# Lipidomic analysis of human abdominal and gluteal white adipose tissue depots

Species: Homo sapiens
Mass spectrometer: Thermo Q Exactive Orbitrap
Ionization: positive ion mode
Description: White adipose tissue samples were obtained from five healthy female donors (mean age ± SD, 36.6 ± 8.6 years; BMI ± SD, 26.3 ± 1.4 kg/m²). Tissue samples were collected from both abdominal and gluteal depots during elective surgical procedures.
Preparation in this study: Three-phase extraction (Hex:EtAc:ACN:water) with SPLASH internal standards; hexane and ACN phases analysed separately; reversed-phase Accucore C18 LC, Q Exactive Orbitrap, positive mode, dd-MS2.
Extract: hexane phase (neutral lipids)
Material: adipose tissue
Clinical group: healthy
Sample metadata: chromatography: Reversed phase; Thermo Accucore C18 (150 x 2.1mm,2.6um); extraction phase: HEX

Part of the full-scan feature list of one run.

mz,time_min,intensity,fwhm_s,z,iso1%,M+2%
258.2071,9.30,5.0e4,27,-,-,-
700.2359,9.35,1.6e6,13,1,65,48
547.4009,9.35,7.6e5,11,1,29,-
569.3828,9.35,5.8e5,11,1,33,-
592.4587,9.35,2.2e5,11,-,-,-
453.8626,9.35,8.8e4,282,-,-,-
712.6098,9.35,5.9e4,72,-,-,-
332.2802,9.35,5.9e4,21,-,-,-
342.2279,9.35,5.7e4,19,-,-,-
401.2184,9.35,5.7e4,35,-,-,-
651.3367,9.35,5.5e4,21,-,-,-
259.9163,9.35,5.5e4,51,-,-,-
315.2730,9.35,5.4e4,19,-,-,-
836.7350,9.35,5.4e4,27,-,-,-
443.8334,9.39,6.5e4,61,-,-,-
514.8784,9.39,6.1e4,21,-,-,-
536.1671,9.44,1.1e6,19,1,44,28
554.4799,9.44,1.7e5,13,-,-,-
559.4354,9.44,1.4e5,13,-,-,-
485.3617,9.44,9.3e4,29,-,-,-
615.4890,9.44,6.3e4,109,-,-,-
259.1911,9.44,6.1e4,38,-,-,-
325.2379,9.44,5.7e4,45,-,-,-
337.2744,9.44,5.5e4,80,-,-,-
272.2227,9.44,5.3e4,45,-,-,-
797.7441,9.44,5.0e4,19,-,-,-
561.1111,9.44,4.9e4,13,-,-,-
445.3689,9.48,7.2e5,16,1,28,-
492.8853,9.48,9.1e4,448,-,-,-
702.8650,9.48,5.8e4,40,-,-,-
362.8668,9.48,5.4e4,24,-,-,-
275.2012,9.48,5.3e4,40,-,-,-
363.2534,9.48,4.9e4,24,-,-,-
429.3739,9.53,1.4e6,16,-,-,-
468.3379,9.53,5.5e5,13,-,-,-
535.4012,9.53,2.9e5,13,-,-,-
493.3905,9.53,1.5e5,13,-,-,-
450.3588,9.53,6.0e4,40,-,-,-
287.2419,9.53,5.2e4,40,-,-,-
373.9006,9.53,4.9e4,13,-,-,-
607.3927,9.57,4.6e5,11,-,-,-
652.4507,9.57,3.8e5,11,-,-,-
629.3745,9.57,3.0e5,11,-,-,-
624.4196,9.57,2.7e5,11,-,-,-
532.3864,9.57,7.3e4,107,-,-,-
554.4184,9.57,6.3e4,16,-,-,-
363.2289,9.57,6.3e4,75,-,-,-
638.4741,9.57,6.2e4,35,-,-,-
441.8886,9.57,6.0e4,45,-,-,-
372.1367,9.61,1.1e5,448,-,-,-
433.3661,9.61,6.2e4,13,-,-,-
302.2333,9.61,5.6e4,19,-,-,-
460.3350,9.66,2.3e5,11,-,-,-
308.2802,9.66,8.4e4,192,-,-,-
462.3446,9.66,7.3e4,16,-,-,-
563.8229,9.66,5.1e4,13,-,-,-
522.8544,9.66,5.0e4,24,-,-,-
624.5216,9.70,1.1e5,13,-,-,-
458.3489,9.70,5.8e4,53,-,-,-
385.3474,9.75,1.6e6,13,1,31,-
539.4089,9.75,2.6e5,37,1,41,-
652.5531,9.75,7.0e4,176,-,-,-
510.3906,9.75,6.6e4,32,-,-,-
505.4241,9.75,6.0e4,16,-,-,-
570.4756,9.79,1.4e5,13,-,-,-
575.4300,9.79,1.1e5,19,-,-,-
598.5069,9.79,9.0e4,48,-,-,-
644.4938,9.79,5.9e4,53,-,-,-
295.1911,9.79,5.3e4,21,-,-,-
606.5111,9.84,1.2e5,11,-,-,-
780.6364,9.84,6.9e4,32,-,-,-
647.3850,9.84,5.9e4,32,-,-,-
562.4846,9.88,9.6e4,37,-,-,-
557.4143,9.88,7.1e4,45,-,-,-
504.3216,9.88,5.9e4,27,-,-,-
315.2730,9.88,5.1e4,19,-,-,-
580.4955,9.92,1.2e5,13,-,-,-
336.1294,9.92,1.1e5,216,-,-,-
636.5575,9.92,7.2e4,269,-,-,-
692.8363,9.92,6.2e4,45,-,-,-
314.2779,9.92,6.0e4,48,-,-,-
269.1755,9.92,5.8e4,35,-,-,-
596.4897,9.97,3.2e5,19,-,-,-
522.5988,9.97,2.7e5,35,1,33,-
601.4449,9.97,2.4e5,21,-,-,-
445.3688,9.97,2.1e5,13,-,-,-
647.4241,9.97,1.7e5,19,1,46,-
331.0029,9.97,1.4e5,303,-,-,-
758.5718,9.97,1.1e5,37,-,-,-
558.4735,9.97,1.0e5,32,-,-,-
710.5943,9.97,8.0e4,282,-,-,-
273.1854,9.97,7.1e4,248,-,-,-
412.8542,9.97,7.0e4,115,-,-,-
315.2538,9.97,6.6e4,64,-,-,-
611.5462,9.97,5.6e4,37,-,-,-
346.8810,9.97,5.5e4,24,-,-,-
327.2172,9.97,5.3e4,24,-,-,-
998.2915,10.01,3.8e5,8,1,90,91
552.4333,10.01,8.3e4,11,-,-,-
401.2185,10.01,5.6e4,45,-,-,-
519.4400,10.06,1.9e5,45,-,-,-
337.2357,10.06,6.8e4,165,-,-,-
378.9013,10.06,5.7e4,80,-,-,-
332.2802,10.06,5.4e4,21,-,-,-
259.9162,10.06,5.0e4,32,-,-,-
275.2013,10.10,6.3e4,13,-,-,-
410.8571,10.15,1.0e5,237,-,-,-
391.1081,10.19,6.5e4,40,-,-,-
325.2379,10.19,6.4e4,19,-,-,-
509.5056,10.23,3.5e5,19,1,37,-
531.4871,10.23,1.9e5,11,-,-,-
569.4002,10.23,7.2e4,11,-,-,-
417.3469,10.23,6.7e4,43,-,-,-
554.4281,10.28,1.7e5,24,-,-,-
521.3191,10.28,1.7e5,11,-,-,-
447.3836,10.28,1.1e5,85,-,-,-
907.7784,10.28,6.7e4,85,-,-,-
349.0609,10.28,6.6e4,109,-,-,-
299.1109,10.32,1.9e5,205,-,-,-
622.5057,10.32,1.8e5,16,-,-,-
505.8647,10.32,1.3e5,311,-,-,-
724.6102,10.32,1.1e5,328,-,-,-
881.7595,10.32,1.1e5,24,-,-,-
624.8487,10.32,1.0e5,162,-,-,-
497.4577,10.32,9.8e4,32,-,-,-
261.1118,10.32,8.3e4,218,-,-,-
514.4847,10.32,7.7e4,32,-,-,-
257.1371,10.32,7.5e4,192,-,-,-
865.7699,10.32,7.4e4,162,-,-,-
490.8709,10.32,6.2e4,51,-,-,-
702.8648,10.32,6.1e4,16,-,-,-
522.8540,10.32,5.9e4,11,-,-,-
518.4580,10.37,1.1e6,16,1,37,-
369.3524,10.37,1.0e6,13,1,30,-
473.4000,10.37,8.2e5,16,1,32,-
357.1476,10.37,5.9e5,570,1,21,-
531.4421,10.37,5.6e5,21,1,40,-
371.1635,10.37,5.2e5,109,1,17,-
343.1319,10.37,2.7e5,484,-,-,-
904.8321,10.37,2.7e5,37,1,61,-
580.4953,10.37,2.7e5,11,-,-,-
642.5324,10.37,2.1e5,40,1,41,-
385.1790,10.37,2.1e5,37,-,-,-
900.8031,10.37,1.6e5,19,1,53,-
511.3563,10.37,1.5e5,16,-,-,-
879.8205,10.37,1.4e5,336,-,-,-
583.8807,10.37,1.3e5,285,-,-,-
369.8886,10.37,1.3e5,320,-,-,-
365.2783,10.37,9.3e4,11,-,-,-
893.8013,10.37,9.3e4,266,-,-,-
415.1066,10.37,9.0e4,424,-,-,-
478.8451,10.37,9.0e4,152,-,-,-
950.8046,10.37,8.8e4,35,-,-,-
955.7594,10.37,8.8e4,11,-,-,-
736.6104,10.37,8.8e4,35,-,-,-
294.2410,10.37,8.7e4,19,-,-,-
429.2614,10.37,8.6e4,104,-,-,-
659.2884,10.37,8.5e4,13,-,-,-
411.1200,10.37,8.0e4,266,-,-,-
257.1001,10.37,7.7e4,58,-,-,-
651.8680,10.37,7.6e4,176,-,-,-
372.0667,10.37,7.5e4,192,-,-,-
301.9009,10.37,7.0e4,226,-,-,-
546.4645,10.37,6.8e4,19,-,-,-
795.7280,10.37,6.7e4,66,-,-,-
780.6362,10.41,4.2e5,19,1,54,-
672.5438,10.41,2.8e5,16,-,-,-
585.4503,10.41,2.1e5,16,-,-,-
425.1355,10.41,1.7e5,170,-,-,-
890.7819,10.41,1.6e5,325,1,67,-
546.4885,10.41,1.5e5,11,-,-,-
528.4998,10.41,1.4e5,13,-,-,-
696.5784,10.41,1.2e5,24,-,-,-
686.5575,10.41,1.0e5,11,-,-,-
668.5476,10.41,9.4e4,40,-,-,-
656.5495,10.41,9.1e4,35,-,-,-
872.7729,10.41,8.7e4,282,-,-,-
495.3824,10.41,8.0e4,13,-,-,-
376.2706,10.41,6.9e4,179,-,-,-
363.2533,10.41,5.9e4,19,-,-,-
322.1866,10.41,5.6e4,27,-,-,-
335.1260,10.46,5.1e5,248,-,-,-
662.5021,10.46,2.3e5,11,-,-,-
554.5154,10.46,2.2e5,11,-,-,-
533.4556,10.46,2.2e5,19,-,-,-
511.4738,10.46,1.3e5,48,-,-,-
634.8776,10.46,1.1e5,229,-,-,-
259.1331,10.46,9.2e4,306,-,-,-
562.4841,10.46,7.6e4,11,-,-,-
647.4864,10.46,7.3e4,11,-,-,-
446.8891,10.46,6.2e4,61,-,-,-
774.2533,10.50,1.2e6,11,1,75,56
561.4503,10.50,5.3e5,11,-,-,-
577.4446,10.55,5.7e5,11,-,-,-
556.4941,10.55,4.4e5,19,1,44,-
754.6206,10.55,2.3e5,21,-,-,-
257.1905,10.55,1.0e5,98,-,-,-
395.2890,10.55,9.8e4,104,-,-,-
721.5077,10.59,9.2e5,16,1,36,-
731.4921,10.59,7.9e5,16,1,55,-
